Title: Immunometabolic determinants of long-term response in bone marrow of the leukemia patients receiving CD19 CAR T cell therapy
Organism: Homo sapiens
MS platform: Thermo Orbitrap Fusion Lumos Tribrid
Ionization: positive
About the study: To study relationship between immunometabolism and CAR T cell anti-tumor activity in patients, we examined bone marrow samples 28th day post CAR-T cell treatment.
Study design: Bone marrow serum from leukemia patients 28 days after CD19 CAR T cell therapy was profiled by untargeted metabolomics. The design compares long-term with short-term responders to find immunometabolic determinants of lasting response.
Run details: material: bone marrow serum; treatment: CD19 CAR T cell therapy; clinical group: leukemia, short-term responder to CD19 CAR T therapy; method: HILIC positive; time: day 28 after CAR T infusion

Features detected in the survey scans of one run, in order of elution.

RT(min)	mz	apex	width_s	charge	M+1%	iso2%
4.47	306.0053	2.1e6	10	1	14	-
4.47	149.0710	2.1e5	40	-	-	-
4.48	108.0556	9.6e5	7	-	-	-
4.49	178.2878	7.7e5	3	-	-	-
4.49	137.0590	3.0e5	6	-	-	-
4.49	438.3788	2.9e5	24	-	-	-
4.49	153.1386	1.7e5	19	-	-	-
4.50	129.0658	1.5e6	6	-	-	-
4.50	125.0709	1.4e6	6	-	-	-
4.50	137.0382	6.6e5	4	-	-	-
4.50	121.0648	3.7e5	37	-	-	-
4.50	175.0017	2.7e5	9	-	-	-
4.50	299.1392	2.0e5	36	-	-	-
4.51	315.1340	3.1e5	26	-	-	-
4.51	135.0440	2.5e5	36	-	-	-
4.51	80.0495	2.4e5	25	-	-	-
4.51	247.0884	2.0e5	40	-	-	-
4.52	129.0658	1.5e6	8	-	-	-
4.52	116.1069	1.3e6	5	1	11	-
4.52	350.1577	3.9e5	40	-	-	-
4.52	147.0553	3.8e5	34	-	-	-
4.52	575.2555	2.9e5	10	-	-	-
4.52	198.1852	2.6e5	18	-	-	-
4.52	191.1543	2.5e5	47	-	-	-
4.52	270.2426	1.8e5	31	-	-	-
4.52	468.3892	1.7e5	4	-	-	-
4.53	261.1600	3.4e5	36	-	-	-
4.53	362.1573	2.8e5	22	-	-	-
4.53	250.0253	2.6e5	13	-	-	-
4.53	336.3110	2.6e5	32	-	-	-
4.53	786.5994	2.1e5	41	-	-	-
4.53	391.1672	1.9e5	19	-	-	-
4.53	186.9945	1.9e5	14	-	-	-
4.53	210.0091	1.8e5	25	-	-	-
4.53	130.0651	1.7e5	17	-	-	-
4.53	150.0994	1.7e5	13	-	-	-
4.54	533.2548	7.7e5	45	1	18	-
4.55	264.1760	3.6e5	25	-	-	-
4.55	264.1464	2.7e5	28	-	-	-
4.55	782.5683	2.1e5	23	-	-	-
4.55	109.0760	2.1e5	44	-	-	-
4.55	354.3367	2.0e5	20	-	-	-
4.55	267.0837	1.8e5	34	-	-	-
4.56	352.3210	4.5e5	34	-	-	-
4.56	198.0621	1.9e5	18	-	-	-
4.57	116.1069	1.6e6	5	-	-	-
4.57	81.0447	8.4e5	3	-	-	-
4.57	227.2007	2.1e5	48	-	-	-
4.57	381.1712	1.9e5	17	-	-	-
4.58	125.0709	1.7e6	3	-	-	-
4.58	162.0662	1.0e6	44	-	-	-
4.58	137.0709	7.0e5	37	-	-	-
4.58	165.1134	5.2e5	101	-	-	-
4.58	264.1429	3.6e5	32	-	-	-
4.58	292.1183	2.5e5	32	-	-	-
4.58	506.2744	1.7e5	21	-	-	-
4.59	122.0712	7.0e5	18	-	-	-
4.59	203.0620	4.5e5	28	-	-	-
4.59	113.0458	4.4e5	38	-	-	-
4.59	258.1086	3.5e5	14	-	-	-
4.59	280.1544	3.3e5	39	-	-	-
4.59	311.1855	2.2e5	8	-	-	-
4.59	142.1227	2.1e5	11	-	-	-
4.59	173.1325	1.8e5	22	-	-	-
4.60	484.2540	5.5e5	38	-	-	-
4.60	490.2802	4.8e5	40	-	-	-
4.60	228.0198	4.5e5	45	-	-	-
4.60	606.2848	2.5e5	14	-	-	-
4.60	579.2568	2.3e5	33	-	-	-
4.60	277.1547	1.8e5	31	-	-	-
4.60	242.2117	1.7e5	38	-	-	-
4.61	262.1439	5.7e5	41	-	-	-
4.61	280.1366	5.0e5	42	-	-	-
4.61	427.1669	4.1e5	32	-	-	-
4.61	663.4536	3.8e5	44	1	66	-
4.61	258.2065	3.5e5	41	-	-	-
4.61	207.1239	2.4e5	42	-	-	-
4.61	191.0703	2.3e5	43	-	-	-
4.61	461.2073	1.8e5	31	-	-	-
4.62	125.0709	1.7e6	3	-	-	-
4.62	228.1959	1.3e6	37	-	-	-
4.62	114.0913	1.3e6	12	-	-	-
4.62	226.1803	1.1e6	39	1	19	-
4.62	97.0760	9.9e5	4	-	-	-
4.62	285.0945	9.0e5	41	1	23	-
4.62	229.0038	7.8e5	34	-	-	-
4.62	112.0505	7.5e5	15	-	-	-
4.62	97.0396	7.3e5	17	-	-	-
4.62	148.0968	4.4e5	30	-	-	-
4.62	249.1598	3.1e5	27	-	-	-
4.62	95.0855	2.7e5	37	-	-	-
4.62	109.1012	2.4e5	41	-	-	-
4.62	128.0706	2.2e5	32	-	-	-
4.62	172.1332	2.2e5	29	-	-	-
4.62	170.1175	2.1e5	44	-	-	-
4.62	605.2763	1.8e5	14	-	-	-
4.62	101.0596	1.8e5	4	-	-	-
4.63	179.1180	2.9e5	48	-	-	-
4.63	130.0863	2.4e5	15	-	-	-
4.63	761.5873	1.8e5	28	-	-	-
4.63	438.2981	1.8e5	11	-	-	-
4.64	108.0556	2.0e6	10	-	-	-
4.64	253.1046	5.5e5	41	1	24	-
4.64	101.1073	4.4e5	24	-	-	-
4.64	496.3743	2.9e5	5	-	-	-
4.64	336.3261	2.4e5	24	-	-	-
4.64	181.1699	1.8e5	14	-	-	-
4.64	119.0855	1.8e5	30	-	-	-
4.65	177.0911	2.2e5	51	-	-	-
4.65	534.2572	1.8e5	11	-	-	-
4.66	130.1590	7.8e5	81	-	-	-
4.66	178.2869	6.2e5	5	-	-	-
4.66	234.0432	4.7e5	20	-	-	-
4.66	146.0601	1.9e5	31	-	-	-
4.67	178.2902	7.3e5	5	-	-	-
4.67	122.0712	7.1e5	12	-	-	-
4.67	335.2793	3.5e5	51	-	-	-
4.67	294.2064	1.9e5	27	-	-	-
4.67	81.0699	1.9e5	30	-	-	-
4.68	294.1339	1.1e6	46	-	-	-
4.68	97.0760	8.4e5	5	-	-	-
4.68	244.1908	7.4e5	32	-	-	-
4.68	289.2569	2.9e5	36	-	-	-
4.68	212.1645	2.5e5	3	-	-	-
4.68	276.1957	2.3e5	18	-	-	-
4.68	394.3527	2.0e5	6	-	-	-
4.68	214.1438	1.9e5	40	-	-	-
4.69	102.1277	1.2e6	8	-	-	-
4.69	127.0726	4.2e5	14	-	-	-
4.69	537.1914	1.9e5	29	-	-	-
4.70	81.0447	1.1e6	7	-	-	-
4.71	446.1807	2.5e5	43	-	-	-
4.71	118.0321	2.0e5	14	-	-	-
4.71	210.1335	2.0e5	12	-	-	-
4.71	272.1503	1.8e5	37	-	-	-
4.72	288.2535	1.6e6	44	-	-	-
4.72	97.0396	9.3e5	4	-	-	-
4.72	253.0205	4.7e5	25	-	-	-
4.72	123.0804	3.6e5	42	-	-	-
4.72	123.0916	1.8e5	23	-	-	-
4.72	74.0600	7.1e5	49	-	-	-
4.72	106.0399	2.7e5	28	-	-	-
4.72	295.1372	2.0e5	33	-	-	-
4.73	388.2541	2.2e5	20	-	-	-
4.74	125.0709	1.7e6	8	-	-	-
4.75	133.0860	1.8e5	2	-	-	-
4.76	322.2954	3.3e5	52	-	-	-
4.76	166.0611	2.2e5	16	-	-	-
4.76	250.1440	1.9e5	29	-	-	-
4.76	585.2703	1.8e5	19	-	-	-
4.78	97.0760	1.0e6	8	-	-	-
4.78	178.2877	8.1e5	4	-	-	-
4.78	578.2542	5.4e5	44	-	-	-
4.78	283.1752	2.6e5	28	-	-	-
4.78	391.1671	2.0e5	7	-	-	-
4.79	305.2688	3.5e5	38	-	-	-
4.79	338.1577	3.0e5	28	-	-	-
4.79	211.9930	2.3e5	34	-	-	-
4.79	267.1422	2.2e5	31	-	-	-
4.79	160.0605	1.8e5	21	-	-	-
4.80	102.1277	1.3e6	5	1	10	-
4.80	81.0447	1.3e6	5	-	-	-
4.80	550.6286	2.1e5	22	-	-	-
4.80	566.3215	2.0e5	27	-	-	-
4.80	221.1369	1.7e5	41	-	-	-
4.81	97.0396	1.1e6	7	-	-	-
4.81	88.0756	8.2e5	29	-	-	-
4.81	118.0651	4.0e5	42	-	-	-
4.81	506.3598	3.1e5	12	-	-	-
4.81	146.1539	2.3e5	9	-	-	-
4.81	424.3637	2.2e5	8	-	-	-
4.81	139.0627	1.8e5	16	-	-	-
4.81	481.3118	1.8e5	4	-	-	-
4.82	114.0913	8.1e5	8	-	-	-
4.82	221.0922	5.1e5	52	-	-	-
4.82	450.0512	3.2e5	38	-	-	-
4.82	229.1993	2.3e5	9	-	-	-
4.82	109.0648	1.8e5	31	-	-	-
4.83	125.0709	1.8e6	14	-	-	-
4.83	238.1439	1.1e6	124	-	-	-
4.83	319.2843	2.7e5	13	-	-	-
4.83	483.3642	2.1e5	12	-	-	-
4.83	271.0144	1.9e5	34	-	-	-
4.83	310.2015	1.8e5	18	-	-	-
4.84	268.9985	5.4e5	4	-	-	-
4.84	104.9923	3.5e5	3	-	-	-
4.84	344.2278	2.6e5	28	-	-	-
4.86	218.0925	7.9e5	44	-	-	-
4.86	178.2903	7.7e5	5	-	-	-
4.86	416.2643	2.8e5	34	-	-	-
4.86	165.1387	2.4e5	16	-	-	-
4.87	72.0807	1.8e5	9	-	-	-
4.88	202.0533	9.6e5	16	-	-	-
4.88	198.1489	1.8e5	31	-	-	-
4.88	485.2579	1.7e5	33	-	-	-
4.89	163.0502	3.7e5	35	-	-	-
4.89	300.2019	2.3e5	43	-	-	-
4.89	169.0972	1.8e5	25	-	-	-
4.90	291.2533	5.3e5	40	-	-	-
4.90	274.2741	4.0e5	34	-	-	-
